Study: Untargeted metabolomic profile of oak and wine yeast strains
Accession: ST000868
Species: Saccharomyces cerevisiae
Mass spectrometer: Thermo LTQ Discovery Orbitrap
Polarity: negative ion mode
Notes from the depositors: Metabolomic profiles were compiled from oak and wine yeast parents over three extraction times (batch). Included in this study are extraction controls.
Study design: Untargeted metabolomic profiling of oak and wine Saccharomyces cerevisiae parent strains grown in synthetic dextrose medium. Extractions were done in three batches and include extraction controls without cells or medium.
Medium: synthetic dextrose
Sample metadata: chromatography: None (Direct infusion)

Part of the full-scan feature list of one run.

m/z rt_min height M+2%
655.686 0.05 3.4e5 -
326.577 0.05 7.0e4 -
655.899 0.07 1.2e5 -
96.970 0.08 4.3e5 -
72.797 0.08 8.0e4 -
163.810 0.08 7.1e4 -
81.645 0.08 2.2e4 -
655.475 0.09 4.2e5 -
338.989 0.09 2.5e5 -
306.076 0.09 1.4e5 -
369.039 0.09 8.8e4 -
173.104 0.09 5.9e4 -
72.789 0.09 3.7e4 -
655.865 0.10 1.5e5 -
699.740 0.10 3.8e4 -
127.051 0.10 2.5e4 -
163.941 0.10 7.0e4 -
97.960 0.10 6.1e4 -
383.114 0.10 4.0e4 -
326.615 0.11 7.0e4 -
163.891 0.11 6.8e4 -
163.792 0.11 6.5e4 -
332.847 0.11 3.4e4 -
655.516 0.12 3.4e5 -
228.205 0.12 1.9e5 -
91.040 0.12 1.5e5 -
199.170 0.12 9.9e4 -
72.795 0.12 5.9e4 -
96.960 0.13 1.0e7 -
311.169 0.13 3.3e5 -
119.035 0.13 1.3e5 -
271.228 0.13 9.2e4 -
253.217 0.13 9.1e4 -
339.200 0.13 7.9e4 -
81.954 0.13 4.0e4 -
118.051 0.13 3.7e4 -
194.928 0.14 2.6e6 -
79.958 0.14 1.1e6 -
255.233 0.14 1.0e6 -
98.956 0.14 4.7e5 -
655.504 0.14 4.0e5 -
421.226 0.14 2.7e5 -
325.184 0.14 2.5e5 -
98.965 0.14 8.7e4 -
370.803 0.14 8.4e4 -
299.259 0.14 5.6e4 -
196.275 0.14 2.9e4 -
96.960 0.14 1.1e7 -
227.202 0.14 1.4e6 -
89.025 0.14 4.0e5 -
368.807 0.14 4.0e5 -
655.065 0.14 3.2e5 -
216.909 0.14 3.2e5 -
655.343 0.14 2.8e5 -
330.851 0.14 2.8e5 -
297.153 0.14 1.6e5 -
163.744 0.14 9.8e4 -
72.776 0.14 7.7e4 -
265.148 0.14 7.6e4 -
163.787 0.14 7.3e4 -
72.790 0.14 7.1e4 -
466.773 0.14 6.5e4 -
72.793 0.14 6.1e4 -
72.778 0.14 6.0e4 -
314.864 0.14 5.3e4 -
132.030 0.14 4.3e4 -
195.927 0.14 4.1e4 -
272.089 0.14 3.9e4 -
72.763 0.14 3.1e4 -
655.038 0.15 4.0e5 -
654.797 0.15 9.4e4 -
87.009 0.15 8.3e4 -
259.022 0.15 8.1e4 -
428.818 0.15 3.4e4 -
232.883 0.16 2.2e6 -
196.923 0.16 2.0e5 -
281.248 0.16 2.0e5 -
171.139 0.16 1.6e5 -
655.973 0.16 9.7e4 -
352.833 0.16 9.3e4 -
163.848 0.16 9.2e4 -
234.883 0.16 8.4e4 -
504.729 0.16 8.3e4 -
163.905 0.16 6.6e4 -
72.850 0.16 6.4e4 -
196.932 0.16 5.2e4 -
326.559 0.16 4.9e4 -
96.960 0.17 1.1e7 -
656.056 0.17 9.7e4 -
163.890 0.17 7.6e4 -
679.665 0.17 6.5e4 -
130.088 0.17 3.3e4 -
655.110 0.18 2.7e5 -
655.073 0.18 2.5e5 -
163.852 0.18 1.2e5 -
102.056 0.18 9.5e4 -
163.824 0.18 7.1e4 -
163.775 0.18 6.3e4 -
72.792 0.18 4.9e4 -
422.230 0.18 4.6e4 -
